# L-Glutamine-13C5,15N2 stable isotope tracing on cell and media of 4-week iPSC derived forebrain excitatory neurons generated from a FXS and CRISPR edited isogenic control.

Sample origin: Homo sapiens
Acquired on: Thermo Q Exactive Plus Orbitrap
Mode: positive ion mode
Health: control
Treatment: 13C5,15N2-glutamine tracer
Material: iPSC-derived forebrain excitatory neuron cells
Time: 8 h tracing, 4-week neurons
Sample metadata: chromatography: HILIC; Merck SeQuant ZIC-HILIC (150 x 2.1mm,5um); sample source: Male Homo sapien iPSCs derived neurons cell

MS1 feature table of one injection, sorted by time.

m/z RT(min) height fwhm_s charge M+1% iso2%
311.028 3.75 8.6e4 33 - - -
289.029 3.75 7.3e4 19 - - -
200.237 3.75 6.1e4 87 - - -
223.169 3.75 4.7e4 12 - - -
191.081 3.78 1.1e5 16 - - -
195.113 3.78 6.4e4 33 - - -
248.092 3.78 5.3e4 20 - - -
178.086 3.78 5.2e4 20 - - -
213.094 3.78 4.1e4 20 - - -
122.060 3.80 7.6e5 9 - - -
267.047 3.80 3.1e5 17 - - -
176.092 3.80 2.6e5 23 - - -
267.065 3.80 1.6e5 33 - - -
158.165 3.80 9.2e4 49 - - -
265.155 3.80 7.9e4 82 - - -
178.098 3.80 6.6e4 26 - - -
133.064 3.80 4.7e4 32 - - -
222.122 3.80 4.4e4 9 - - -
94.066 3.83 4.7e5 10 - - -
186.076 3.83 3.0e5 14 - - -
151.052 3.83 2.0e5 13 - - -
377.145 3.83 1.0e5 16 - - -
168.050 3.83 8.5e4 12 - - -
168.077 3.83 7.2e4 62 - - -
238.107 3.83 6.0e4 20 - - -
106.066 3.83 5.8e4 17 - - -
663.453 3.83 5.7e4 45 - - -
148.039 3.83 5.3e4 10 - - -
208.170 3.83 5.2e4 30 - - -
296.052 3.83 5.1e4 26 - - -
709.514 3.83 4.9e4 14 - - -
96.056 3.83 4.2e4 42 - - -
332.279 3.83 3.9e4 13 - - -
703.214 3.83 3.7e4 17 - - -
168.060 3.85 3.1e5 14 - - -
169.063 3.85 1.7e5 13 - - -
127.050 3.85 1.2e5 17 - - -
100.051 3.85 1.2e5 132 - - -
236.073 3.85 7.7e4 30 - - -
168.043 3.85 7.0e4 13 - - -
239.070 3.85 6.1e4 9 - - -
234.918 3.85 5.8e4 52 - - -
209.092 3.85 5.7e4 12 - - -
167.996 3.85 5.2e4 9 - - -
399.127 3.85 4.0e4 9 - - -
117.091 3.85 3.7e4 9 - - -
129.055 3.85 3.6e4 25 - - -
172.147 3.85 3.3e4 12 - - -
167.082 3.88 8.2e5 22 1 12 -
188.092 3.88 2.9e5 35 - - -
162.055 3.88 1.6e5 14 - - -
150.067 3.88 1.1e5 14 - - -
168.080 3.88 1.0e5 10 - - -
168.054 3.88 9.9e4 16 - - -
150.045 3.88 9.4e4 9 - - -
628.194 3.88 8.1e4 51 - - -
554.176 3.88 6.7e4 81 - - -
226.180 3.88 6.2e4 52 - - -
206.067 3.88 6.1e4 59 - - -
209.103 3.88 6.0e4 16 - - -
393.297 3.88 5.7e4 23 - - -
135.117 3.88 5.4e4 30 - - -
173.092 3.88 4.9e4 26 - - -
94.046 3.88 4.9e4 41 - - -
173.165 3.88 4.7e4 17 - - -
159.100 3.88 3.9e4 14 - - -
99.075 3.88 3.8e4 10 - - -
154.134 3.88 3.6e4 12 - - -
139.087 3.90 2.1e5 22 - - -
289.046 3.90 1.3e5 30 - - -
233.158 3.90 9.5e4 20 - - -
332.132 3.90 7.3e4 20 - - -
326.280 3.90 5.0e4 41 - - -
195.077 3.90 4.9e4 10 - - -
123.117 3.90 4.6e4 10 - - -
376.305 3.90 4.3e4 16 - - -
212.164 3.90 3.7e4 19 - - -
143.154 3.92 3.1e5 38 - - -
165.066 3.92 9.8e4 22 - - -
284.961 3.92 5.8e4 59 - - -
159.077 3.92 3.4e4 12 - - -
133.105 3.95 5.3e4 29 - - -
156.991 3.95 4.1e4 28 - - -
215.077 3.95 3.9e4 16 - - -
232.154 3.97 6.7e5 23 - - -
178.109 3.97 4.3e4 29 - - -
81.070 3.97 3.6e4 25 - - -
150.113 4.00 5.6e5 20 - - -
302.196 4.00 6.4e4 29 - - -
136.112 4.00 4.8e4 28 - - -
532.439 4.00 4.8e4 19 - - -
776.231 4.00 4.7e4 17 - - -
166.975 4.00 4.4e4 20 - - -
331.129 4.02 3.0e5 23 - - -
142.061 4.02 3.9e4 20 - - -
207.124 4.02 3.6e4 9 - - -
329.113 4.02 3.5e4 16 - - -
379.070 4.04 4.3e4 17 - - -
181.108 4.07 1.7e5 19 - - -
97.992 4.07 4.9e4 13 - - -
91.095 4.07 4.8e4 20 - - -
154.990 4.07 4.2e4 10 - - -
343.307 4.07 3.7e4 7 - - -
95.025 4.07 3.6e4 12 - - -
216.160 4.09 6.2e4 19 - - -
179.082 4.09 4.5e4 6 - - -
117.091 4.09 3.6e4 10 - - -
254.175 4.09 3.5e4 14 - - -
74.061 4.12 4.8e5 26 - - -
357.088 4.12 7.0e4 25 - - -
221.074 4.12 4.3e4 29 - - -
166.065 4.12 3.9e4 20 - - -
209.154 4.12 3.2e4 10 - - -
111.067 4.14 3.8e4 12 - - -
212.165 4.14 3.6e4 7 - - -
212.106 4.14 3.4e4 10 - - -
85.040 4.17 6.2e4 35 - - -
529.178 4.17 5.4e4 22 - - -
130.098 4.17 4.2e4 13 - - -
112.040 4.19 6.1e4 32 - - -
337.112 4.19 6.0e4 22 - - -
128.090 4.19 5.1e4 26 - - -
141.077 4.19 4.9e4 33 - - -
479.192 4.19 4.1e4 9 - - -
410.138 4.21 2.0e5 25 - - -
75.058 4.21 7.0e4 27 - - -
269.100 4.21 6.3e4 49 - - -
339.264 4.21 5.7e4 58 - - -
274.055 4.21 5.5e4 19 - - -
163.112 4.21 5.5e4 54 - - -
286.958 4.21 5.3e4 54 - - -
87.045 4.21 4.8e4 6 - - -
99.075 4.21 3.7e4 15 - - -
228.087 4.24 2.1e5 20 - - -
134.027 4.24 1.8e5 14 - - -
264.144 4.24 1.1e5 35 - - -
305.140 4.24 1.0e5 13 - - -
289.026 4.24 8.5e4 22 - - -
173.092 4.24 6.0e4 10 - - -
183.088 4.26 6.7e4 23 - - -
272.121 4.26 6.4e4 13 - - -
159.092 4.26 6.4e4 17 - - -
76.281 4.26 6.1e4 19 - - -
135.067 4.26 5.6e4 19 - - -
245.150 4.26 4.6e4 29 - - -
243.041 4.26 4.3e4 10 - - -
290.269 4.26 4.0e4 23 - - -
295.034 4.29 2.7e5 17 - - -
313.129 4.29 1.4e5 16 - - -
523.114 4.29 1.2e5 12 - - -
311.007 4.29 7.9e4 14 - - -
101.035 4.29 6.0e4 52 - - -
162.103 4.29 5.8e4 26 - - -
179.082 4.29 5.8e4 6 - - -
514.144 4.29 5.6e4 6 - - -
87.100 4.29 5.3e4 9 - - -
269.211 4.29 4.8e4 26 - - -
305.106 4.31 1.5e5 23 - - -
567.078 4.31 1.2e5 10 - - -
232.108 4.31 7.4e4 13 - - -
135.117 4.31 4.5e4 12 - - -
273.052 4.33 5.7e5 20 - - -
243.103 4.33 1.7e5 20 - - -
221.092 4.33 9.6e4 14 - - -
503.193 4.33 8.8e4 25 - - -
212.056 4.33 8.3e4 14 - - -
545.096 4.33 7.0e4 9 - - -
265.023 4.33 6.2e4 14 - - -
335.127 4.33 5.1e4 20 - - -
402.126 4.36 1.7e5 16 - - -
526.233 4.36 7.1e4 6 - - -
296.127 4.36 6.6e4 19 - - -
162.076 4.36 6.3e4 52 - - -
484.139 4.36 6.2e4 14 - - -
209.165 4.36 4.9e4 9 - - -
323.095 4.36 4.8e4 12 - - -
139.123 4.38 8.2e5 115 - - -
440.149 4.38 6.2e5 26 1 24 -
481.212 4.38 4.3e5 20 1 27 -
261.135 4.38 2.1e5 22 - - -
189.066 4.38 1.8e5 12 - - -
600.184 4.38 1.5e5 17 - - -
148.039 4.38 1.3e5 13 - - -
264.082 4.38 1.3e5 19 - - -
252.090 4.38 9.6e4 20 - - -
327.106 4.38 7.1e4 22 - - -
702.213 4.38 6.7e4 62 - - -
156.066 4.38 6.5e4 26 - - -
516.212 4.38 6.3e4 16 - - -
291.101 4.38 5.8e4 12 - - -
383.102 4.38 4.9e4 10 - - -
165.077 4.38 4.5e4 10 - - -
166.050 4.41 4.4e5 14 - - -
159.077 4.41 3.0e5 14 - - -
324.092 4.41 1.5e5 16 - - -
462.130 4.41 1.2e5 27 - - -
288.098 4.41 8.6e4 19 - - -
247.091 4.41 8.1e4 10 - - -
328.296 4.41 7.0e4 75 - - -
501.132 4.41 6.8e4 10 - - -
258.074 4.41 6.6e4 23 - - -
226.108 4.41 5.7e4 24 - - -
135.092 4.41 5.7e4 22 - - -
170.129 4.41 4.9e4 36 - - -
212.106 4.41 4.5e4 14 - - -
98.072 4.43 6.8e5 39 - - -
184.097 4.43 5.4e5 19 1 11 -
221.116 4.43 1.6e5 17 - - -
312.105 4.43 1.2e5 20 - - -
134.118 4.43 1.2e5 19 - - -
369.149 4.43 1.1e5 23 - - -
287.114 4.43 1.0e5 20 - - -
204.134 4.43 1.0e5 10 - - -
160.097 4.43 1.0e5 37 - - -
257.041 4.43 9.3e4 23 - - -
246.114 4.43 9.0e4 16 - - -
625.160 4.43 7.1e4 19 - - -
182.056 4.43 6.8e4 10 - - -
149.092 4.43 5.0e4 10 - - -
429.279 4.43 4.7e4 13 - - -
90.056 4.45 3.5e5 16 - - -
264.123 4.45 1.6e5 24 - - -
227.085 4.45 1.5e5 22 - - -
585.259 4.45 1.4e5 10 - - -
282.133 4.45 9.9e4 22 - - -
647.142 4.45 7.9e4 19 - - -
209.103 4.45 6.9e4 16 - - -
669.124 4.45 6.5e4 13 - - -
91.053 4.45 5.8e4 16 - - -
663.454 4.45 5.0e4 12 - - -
328.119 4.48 2.1e5 20 - - -
91.054 4.48 1.6e5 16 - - -
220.097 4.48 9.4e4 13 - - -
622.165 4.48 8.8e4 16 - - -
267.077 4.48 8.1e4 13 - - -
109.040 4.48 7.4e4 12 - - -
200.237 4.48 6.5e4 43 - - -
168.102 4.48 4.7e4 24 - - -
539.227 4.50 1.4e5 20 - - -
186.076 4.50 9.2e4 20 - - -
130.065 4.50 7.1e4 9 - - -
133.076 4.50 5.0e4 12 - - -
126.066 4.53 4.7e5 19 - - -
88.113 4.53 3.6e5 55 - - -
372.103 4.53 2.0e5 29 - - -
139.018 4.53 1.9e5 121 - - -
114.038 4.53 1.9e5 24 - - -
377.094 4.53 7.9e4 17 - - -
82.034 4.53 7.4e4 19 - - -
392.075 4.53 6.0e4 16 - - -
146.118 4.55 4.1e5 19 - - -
123.041 4.55 3.9e5 87 - - -
353.098 4.55 1.4e5 14 - - -
549.248 4.55 1.2e5 23 - - -
724.211 4.55 6.3e4 10 - - -
419.062 4.55 5.5e4 19 - - -
356.125 4.55 5.0e4 7 - - -
397.080 4.57 2.6e5 23 1 23 -
105.050 4.60 1.0e5 10 - - -
219.077 4.62 1.0e5 17 - - -
117.085 4.62 6.7e4 9 - - -
258.170 4.65 5.6e5 11 1 13 -
366.095 4.65 5.5e5 22 1 25 -
391.072 4.65 4.3e5 19 - - -
192.052 4.65 1.4e5 20 - - -
246.134 4.65 8.5e4 6 - - -
186.124 4.65 8.3e4 11 - - -
345.087 4.65 8.2e4 16 - - -
187.108 4.65 7.4e4 14 - - -
88.278 4.65 6.9e4 14 - - -
218.139 4.67 6.8e5 16 1 11 -
267.174 4.67 4.3e5 40 - - -
331.109 4.67 2.4e5 17 - - -
370.154 4.67 1.1e5 17 - - -
263.121 4.67 1.1e5 19 - - -
174.058 4.67 1.0e5 20 - - -
561.209 4.67 1.0e5 20 - - -
117.066 4.67 7.8e4 10 - - -
454.094 4.67 7.3e4 11 - - -
209.096 4.69 5.6e5 11 - - -
182.081 4.69 3.7e5 14 - - -
488.186 4.69 3.5e5 23 1 23 -
332.111 4.69 2.4e5 11 - - -
210.050 4.69 2.2e5 9 - - -
510.168 4.69 1.2e5 19 - - -
307.111 4.69 1.2e5 13 - - -
338.118 4.69 1.1e5 6 - - -
212.074 4.69 7.2e4 6 - - -
112.040 4.69 6.6e4 10 - - -
137.082 4.72 1.4e5 6 - - -
193.134 4.74 1.8e5 28 - - -
214.099 4.74 1.6e5 7 - - -
75.056 4.74 1.3e5 19 - - -
311.123 4.74 1.3e5 24 - - -
515.263 4.76 5.4e5 20 - - -
120.091 4.76 4.6e5 14 - - -
161.108 4.76 4.2e5 11 - - -
77.039 4.76 3.4e5 11 - - -
158.081 4.76 2.0e5 19 - - -
162.092 4.76 1.9e5 14 - - -
129.139 4.76 1.6e5 30 - - -
168.069 4.76 1.3e5 37 - - -
505.242 4.79 7.1e5 18 - - -
387.194 4.79 7.0e5 11 1 29 -
86.097 4.79 5.6e5 29 - - -
148.076 4.79 4.1e5 14 - - -
212.090 4.79 2.2e5 24 - - -
105.045 4.79 1.8e5 50 - - -
159.149 4.79 1.4e5 14 - - -
140.038 4.79 1.3e5 11 - - -
165.078 4.79 1.1e5 13 - - -
121.078 4.81 8.3e5 13 - - -
262.109 4.81 5.8e5 18 - - -
398.129 4.81 4.8e5 20 - - -
276.159 4.81 3.5e5 16 - - -
208.097 4.81 3.5e5 16 - - -
119.073 4.81 3.3e5 14 - - -
105.070 4.81 3.2e5 13 - - -
93.070 4.81 2.4e5 16 - - -
212.128 4.81 2.2e5 24 - - -
178.086 4.81 1.1e5 21 - - -
404.218 4.81 9.1e4 14 - - -
231.142 4.84 3.6e5 20 - - -
121.065 4.84 3.1e5 14 - - -
330.076 4.86 6.1e5 23 - - -
192.102 4.86 3.5e5 17 - - -
238.071 4.86 3.3e5 26 - - -
73.234 4.86 1.9e5 6 - - -
320.151 4.88 4.0e5 18 - - -
102.047 4.88 3.3e5 16 - - -
330.092 4.91 3.4e5 23 - - -
330.104 4.91 2.7e5 10 - - -
124.059 4.91 1.6e5 11 - - -
516.266 4.91 1.4e5 26 - - -
82.514 4.93 5.5e5 20 - - -
73.538 4.93 3.9e5 21 - - -
128.107 4.93 2.3e5 35 - - -
302.124 4.93 2.3e5 16 - - -
184.181 4.93 2.1e5 139 - - -
139.098 4.95 5.8e5 6 - - -
988.164 4.95 4.9e5 14 1 37 -
240.123 4.95 3.6e5 17 - - -
98.984 4.95 3.6e5 17 - - -
194.085 4.95 3.4e5 47 - - -
73.234 4.95 3.2e5 11 - - -
98.982 4.95 1.6e5 16 - - -
144.138 4.95 1.1e5 18 - - -
294.117 4.98 2.8e5 7 - - -
77.833 4.98 1.9e5 11 - - -
204.123 4.98 9.5e4 14 - - -
330.027 5.00 4.0e5 13 - - -
312.047 5.00 2.3e5 11 - - -
329.868 5.00 2.1e5 17 - - -
138.043 5.00 2.0e5 16 - - -
250.128 5.00 1.3e5 8 - - -
72.045 5.00 8.8e4 17 - - -
139.098 5.02 5.6e5 10 - - -
372.090 5.02 4.0e5 20 - - -
280.139 5.02 3.5e5 18 - - -
214.144 5.02 3.0e5 21 - - -
330.256 5.02 1.9e5 9 - - -
251.185 5.02 1.8e5 26 - - -
142.123 5.02 1.8e5 26 - - -
216.123 5.02 1.7e5 21 - - -
262.129 5.02 1.4e5 14 - - -
158.081 5.02 1.1e5 16 - - -
138.055 5.02 1.0e5 16 - - -
466.098 5.05 5.4e5 14 - - -
178.072 5.05 1.3e5 18 - - -
73.085 5.05 1.1e5 18 - - -
165.077 5.05 7.2e4 17 - - -
112.051 5.07 6.1e5 17 - - -
330.104 5.07 2.2e5 9 - - -
90.055 5.07 1.0e5 10 - - -
220.133 5.07 9.6e4 17 - - -
183.078 5.07 7.4e4 13 - - -
174.113 5.10 4.7e5 27 - - -
582.138 5.10 4.6e5 13 - - -
170.094 5.10 4.3e5 14 - - -
164.038 5.10 2.8e5 10 - - -
146.027 5.10 2.3e5 11 - - -
253.122 5.10 2.3e5 23 - - -
214.064 5.10 2.2e5 30 - - -
236.113 5.10 2.0e5 14 - - -
294.182 5.10 1.9e5 6 - - -
134.060 5.10 1.7e5 13 - - -
284.197 5.10 1.7e5 14 - - -
416.373 5.10 1.3e5 17 - - -
278.248 5.10 1.1e5 16 - - -
193.144 5.10 1.1e5 17 - - -
113.048 5.10 9.8e4 9 - - -
215.094 5.10 8.2e4 11 - - -
137.065 5.12 3.2e5 18 - - -
293.171 5.12 2.5e5 18 - - -
182.104 5.12 2.2e5 11 - - -
309.090 5.12 1.7e5 21 - - -
192.090 5.12 1.1e5 11 - - -
128.144 5.12 6.8e4 16 - - -
283.042 5.14 2.4e5 13 - - -
241.155 5.14 1.2e5 14 - - -
